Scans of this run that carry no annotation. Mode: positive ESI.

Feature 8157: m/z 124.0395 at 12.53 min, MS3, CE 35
57.2679	7
78.0344	26
80.0499	51
96.0438	11
117.0225	8
124.0394	100

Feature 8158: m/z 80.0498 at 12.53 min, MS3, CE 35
53.0387	19
80.0497	100

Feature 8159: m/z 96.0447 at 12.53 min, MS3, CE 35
68.0499	9
78.0344	20
96.0446	100

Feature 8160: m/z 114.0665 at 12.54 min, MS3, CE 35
56.7860	96
99.9416	100

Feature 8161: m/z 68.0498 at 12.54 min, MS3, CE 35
52.8545	89
56.8338	91
66.3568	100

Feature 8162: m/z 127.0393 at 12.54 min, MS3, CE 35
105.7246	15
127.0388	100

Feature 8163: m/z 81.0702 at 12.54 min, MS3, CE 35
51.5455	87
52.4871	98
53.4429	95
57.5541	94
61.7891	95
63.0115	88
63.6691	93
65.0011	88
67.3573	87
74.6222	94
75.7284	79
77.5966	83
81.0708	100

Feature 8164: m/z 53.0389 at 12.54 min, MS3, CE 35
50.4356	96
51.2719	100

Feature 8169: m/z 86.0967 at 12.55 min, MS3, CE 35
55.9436	97
59.0485	73
61.6232	73
61.7561	97
66.2509	84
66.5138	93
67.5811	76
71.1152	87
75.9178	83
76.8715	78
77.6000	82
77.6289	100
81.4543	91
83.5459	74

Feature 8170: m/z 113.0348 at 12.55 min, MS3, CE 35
54.4560	79
59.6441	86
67.7170	78
68.7155	84
71.4843	77
73.4039	77
76.6033	75
81.2416	83
82.5598	100
83.5177	81
83.6167	73
83.6658	75
90.4344	75
93.4074	76

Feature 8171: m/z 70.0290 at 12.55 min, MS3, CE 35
50.7132	87
51.6882	77
52.7984	75
53.6841	69
55.2771	75
55.2834	79
55.4588	99
62.8369	96
64.6691	71
65.8910	83
67.4686	99
70.0292	100

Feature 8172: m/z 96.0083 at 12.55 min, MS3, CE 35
50.3331	93
50.9713	84
52.9743	91
55.6639	84
61.3323	78
62.2247	90
69.6331	81
71.2846	84
72.3277	79
85.3005	95
88.1782	100
89.3988	93
92.2639	94
92.3555	86

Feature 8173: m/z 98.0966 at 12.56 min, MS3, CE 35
70.0653	58
92.8607	25
98.0970	100

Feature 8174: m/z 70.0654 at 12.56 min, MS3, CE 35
52.5725	89
52.9394	100
53.7781	99
55.7903	86
57.2276	89
64.9931	97
65.6426	84
66.0280	88
66.9054	82
68.2262	75

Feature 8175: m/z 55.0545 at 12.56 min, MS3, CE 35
52.8905	100
53.4972	77

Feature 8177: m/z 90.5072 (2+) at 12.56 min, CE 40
56.9651	26
57.0574	14
57.9350	100
62.7000	13
72.0811	63
97.0098	33
103.6184	15
104.5926	13
115.9645	75
116.9720	46
133.9749	22
136.6521	13
144.6528	15
178.2776	24

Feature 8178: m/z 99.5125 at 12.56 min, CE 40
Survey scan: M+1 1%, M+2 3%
52.9999	78
57.0452	100
96.8817	81

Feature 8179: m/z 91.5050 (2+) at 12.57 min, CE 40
57.7229	31
59.9307	86
61.0532	32
65.0389	76
80.1062	32
115.9641	39
117.9600	59
138.1449	37
178.2756	100
178.2921	33

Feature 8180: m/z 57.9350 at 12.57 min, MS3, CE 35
50.7650	100
52.0631	94

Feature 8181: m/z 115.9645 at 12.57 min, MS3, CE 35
59.9104	78
79.5804	100

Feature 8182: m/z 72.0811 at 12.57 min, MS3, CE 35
64.5947	92
70.1839	100

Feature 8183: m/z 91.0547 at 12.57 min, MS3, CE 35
52.4264	88
54.0920	94
57.3981	100
62.3020	79
62.4354	90
63.2369	82
67.9125	77
67.9633	74
70.5943	81
77.4015	86
81.6539	83
83.4099	85
83.9352	91
91.0550	84

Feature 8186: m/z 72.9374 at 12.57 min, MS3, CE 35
50.0136	85
53.2533	81
56.8939	75
57.4760	93
59.4326	87
61.4873	95
61.4984	90
63.1173	85
63.3810	100
64.2481	79
66.4594	78
67.8404	100
69.1736	94

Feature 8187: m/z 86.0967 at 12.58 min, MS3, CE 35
66.4415	48
79.6343	41
86.0973	100

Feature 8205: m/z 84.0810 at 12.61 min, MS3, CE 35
55.0545	8
56.0497	47
67.0545	4
82.0657	4
84.0810	100

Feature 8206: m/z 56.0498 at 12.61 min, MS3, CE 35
50.9940	77
51.5692	81
52.2418	94
52.3659	100
54.2941	100
54.4086	97

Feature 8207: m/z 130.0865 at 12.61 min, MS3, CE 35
52.0415	100
69.9314	84
71.4731	76

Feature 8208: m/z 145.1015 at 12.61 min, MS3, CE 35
51.8282	69
73.2664	62
81.6361	66
130.0787	65
145.1020	100

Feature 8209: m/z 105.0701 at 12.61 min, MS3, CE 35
84.6888	99
91.4797	100

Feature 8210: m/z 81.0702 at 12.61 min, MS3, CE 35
68.0164	99
75.8172	100

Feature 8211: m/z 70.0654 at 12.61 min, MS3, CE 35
70.0653	100

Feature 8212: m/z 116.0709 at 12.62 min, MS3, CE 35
78.6590	100
83.9211	99

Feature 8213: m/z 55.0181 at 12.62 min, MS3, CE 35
53.4729	100

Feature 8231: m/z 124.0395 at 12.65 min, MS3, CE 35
62.0478	8
78.0340	34
80.0500	48
96.0443	13
124.0395	100

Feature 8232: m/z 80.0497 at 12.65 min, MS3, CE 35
53.0386	15
80.0497	100

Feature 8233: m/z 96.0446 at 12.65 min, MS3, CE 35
78.0341	18
96.0446	100

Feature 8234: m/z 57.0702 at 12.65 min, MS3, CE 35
50.3742	75
52.7434	80
53.0799	84
54.1744	100

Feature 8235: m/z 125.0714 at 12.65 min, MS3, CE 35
53.0030	87
53.7685	86
54.8406	96
62.0444	96
65.0069	87
65.7651	85
71.5910	90
78.5485	96
80.5202	99
94.1095	87
95.4609	95
95.9078	90
111.1289	89
117.6694	100

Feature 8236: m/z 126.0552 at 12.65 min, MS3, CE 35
53.5022	74
56.2759	72
68.9977	84
81.0341	96
99.1184	83
126.0547	100

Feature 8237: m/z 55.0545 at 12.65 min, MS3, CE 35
51.0262	100

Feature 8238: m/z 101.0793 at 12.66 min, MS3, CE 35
50.4720	71
51.8386	75
56.6405	76
61.7292	75
98.9358	100

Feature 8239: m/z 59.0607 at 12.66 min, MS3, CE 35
53.1404	100

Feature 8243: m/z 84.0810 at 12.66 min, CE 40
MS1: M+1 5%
56.0498	82
84.0811	100

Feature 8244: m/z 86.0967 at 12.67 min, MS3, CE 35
52.0114	92
61.6169	100
84.0767	100

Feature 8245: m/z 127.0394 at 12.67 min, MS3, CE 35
85.5893	15
127.0384	100

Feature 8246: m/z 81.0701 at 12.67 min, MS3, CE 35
58.7592	100
72.3693	95

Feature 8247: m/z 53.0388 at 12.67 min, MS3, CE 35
50.6203	83
50.7636	76
51.0229	100
51.1833	85

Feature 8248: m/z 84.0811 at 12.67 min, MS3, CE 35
50.1397	100
53.4825	82
54.6706	72
57.8115	72
57.8182	74
58.8231	72
60.2486	87
67.1451	83
67.4552	74
71.1495	91
73.1347	83
78.3460	80
78.9036	71
78.9265	71

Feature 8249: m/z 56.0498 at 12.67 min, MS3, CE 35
50.3938	98
50.7479	100

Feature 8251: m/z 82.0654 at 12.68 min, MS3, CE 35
54.8619	44
55.0546	100
56.7385	44

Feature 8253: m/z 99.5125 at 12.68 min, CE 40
55.0544	100
66.5173	75
66.5230	76
97.6932	81

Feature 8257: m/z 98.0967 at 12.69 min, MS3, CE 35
64.9528	28
70.0656	51
98.0971	100

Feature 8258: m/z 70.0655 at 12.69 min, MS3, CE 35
50.7562	88
52.7798	92
57.0507	85
57.1711	86
57.2098	72
58.0755	100
60.9556	82
61.6473	86
61.7157	92
64.4873	71
65.1551	66

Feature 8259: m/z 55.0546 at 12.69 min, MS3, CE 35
54.4000	100

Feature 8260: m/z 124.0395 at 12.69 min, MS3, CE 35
56.5984	7
78.0342	30
78.8986	7
80.0501	41
83.0611	6
96.0447	14
124.0394	100

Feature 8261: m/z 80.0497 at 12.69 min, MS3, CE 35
53.0389	16
63.8703	3
80.0497	100

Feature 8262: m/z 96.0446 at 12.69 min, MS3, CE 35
68.0498	9
70.0797	6
78.0342	16
93.5060	6
96.0445	100

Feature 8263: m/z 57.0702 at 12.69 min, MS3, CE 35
50.4784	83
50.7568	75
51.3434	82
52.4821	66
53.4242	100
54.7255	75

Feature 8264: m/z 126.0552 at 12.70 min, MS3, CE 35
56.9718	100
70.6461	85
106.2847	89

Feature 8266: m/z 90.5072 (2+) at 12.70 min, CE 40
56.9651	15
57.2071	13
57.6969	14
57.9352	100
59.7895	13
70.0656	13
70.6621	14
72.0812	75
115.9644	69
116.9723	53
133.9754	23
139.9882	17
156.9912	14
178.2799	21

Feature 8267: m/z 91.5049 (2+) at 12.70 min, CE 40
50.4869	31
52.4622	30
56.6569	30
59.9307	94
72.7856	29
77.0222	29
89.0024	31
115.3325	38
117.9599	100
118.9678	33
127.9571	32
132.8270	34
178.2809	54

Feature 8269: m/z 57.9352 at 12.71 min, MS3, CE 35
50.1789	100

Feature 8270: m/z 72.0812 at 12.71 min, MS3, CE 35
54.0817	71
55.7610	71
58.8183	73
59.3859	86
59.4984	87
60.4340	100
63.3085	65
69.3706	85
69.4402	80

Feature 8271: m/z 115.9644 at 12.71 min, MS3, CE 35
67.3375	65
74.9381	100
81.2698	71

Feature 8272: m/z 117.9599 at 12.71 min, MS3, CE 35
61.7365	93
65.9348	100

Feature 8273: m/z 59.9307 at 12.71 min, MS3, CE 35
50.6676	88
52.5144	77
53.7006	100
54.0584	74
55.5346	80
56.4357	89
56.6450	86
57.9729	100

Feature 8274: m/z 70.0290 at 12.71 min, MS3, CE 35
50.7745	47
51.8398	49
53.6639	48
55.0898	59
55.6614	48
57.3111	57
59.4500	46
70.0296	100

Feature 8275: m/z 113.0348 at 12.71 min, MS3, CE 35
52.9561	87
54.2349	93
55.2030	100

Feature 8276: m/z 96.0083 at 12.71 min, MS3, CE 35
61.4585	100
69.4168	97

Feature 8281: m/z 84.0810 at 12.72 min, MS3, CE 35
55.0548	5
56.0497	50
57.8303	3
82.0657	7
84.0810	100

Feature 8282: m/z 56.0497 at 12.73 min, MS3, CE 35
54.2781	100

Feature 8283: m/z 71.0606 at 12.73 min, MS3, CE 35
53.7993	24
55.0291	28
60.9781	30
61.5772	26
62.9075	26
69.0150	29
69.0331	28
71.0607	100

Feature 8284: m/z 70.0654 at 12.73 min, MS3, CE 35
68.6384	7
70.0654	100

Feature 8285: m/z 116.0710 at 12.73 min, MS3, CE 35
59.1727	100
74.3875	100

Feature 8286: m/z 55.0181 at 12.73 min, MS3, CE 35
50.7992	100
51.3921	85
51.9776	98
52.5177	96

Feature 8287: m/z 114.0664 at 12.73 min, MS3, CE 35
53.0232	61
53.9286	73
55.2873	63
55.8266	63
67.1165	68
71.6756	62
82.4423	65
85.7234	65
87.5583	70
88.6805	100
91.6211	62
108.4434	65
111.0782	68
111.7607	66

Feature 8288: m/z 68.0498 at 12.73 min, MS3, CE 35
50.5036	85
50.8001	83
53.5188	87
53.6907	92
55.1664	100
55.3983	83
55.6138	95
56.7850	81
59.9226	84
60.4673	88
60.5015	87
60.5285	76
64.1896	87
66.5408	88

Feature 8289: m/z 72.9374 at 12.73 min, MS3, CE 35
50.2111	84
52.0112	82
53.4682	100
53.8380	83
59.1285	72
59.6790	71
59.7658	89
60.0721	77
60.9002	78
61.3569	85
63.1773	80
67.3078	74
70.3515	87
71.1034	73

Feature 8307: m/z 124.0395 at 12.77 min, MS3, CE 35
78.0344	33
80.0497	56
80.7193	8
103.5257	7
111.9051	8
124.0395	100

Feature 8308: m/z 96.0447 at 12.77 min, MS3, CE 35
68.0495	14
78.0342	18
96.0446	100

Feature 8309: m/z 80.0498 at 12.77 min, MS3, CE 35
53.0386	16
69.7057	3
75.9935	3
80.0497	100

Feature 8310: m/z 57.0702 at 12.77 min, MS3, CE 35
53.1975	100

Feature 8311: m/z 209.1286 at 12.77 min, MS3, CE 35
57.0701	100
125.0708	13
126.0559	25
145.4438	12
148.1687	15
178.2663	41
178.3035	26

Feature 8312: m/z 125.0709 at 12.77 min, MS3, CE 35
65.9315	92
67.5222	100
80.3825	87

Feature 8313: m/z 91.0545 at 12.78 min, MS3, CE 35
65.0388	83
80.0846	42
91.0547	100

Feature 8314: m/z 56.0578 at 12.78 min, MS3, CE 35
51.6386	100
51.8454	92

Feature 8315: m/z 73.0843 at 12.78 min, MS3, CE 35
54.2201	100

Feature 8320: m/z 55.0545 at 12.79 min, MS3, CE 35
51.0528	87
51.9006	95
52.6313	100

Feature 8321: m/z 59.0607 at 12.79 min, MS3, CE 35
51.3366	84
51.3425	81
51.8235	76
52.8427	89
54.7920	100
55.1777	90

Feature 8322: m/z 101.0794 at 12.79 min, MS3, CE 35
51.4078	91
52.3741	99
55.1969	87
64.4195	94
65.3503	88
66.3427	91
71.1674	92
74.4526	86
76.3396	94
85.5935	96
88.0219	100
94.4553	92
97.7556	91
98.2478	87

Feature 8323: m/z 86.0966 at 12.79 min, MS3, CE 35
71.0415	100

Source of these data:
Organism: Homo sapiens
Mass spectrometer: Thermo Fusion Tribrid Orbitrap
Run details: extract: 80% methanol with 0.1% formic acid; material: feces; treatment: defined diet; chromatography: Reversed phase; BEH C18 column (2.1 × 100 mm, 1.7 µm particle size; )
Dataset: Global profiling for human feces
Repository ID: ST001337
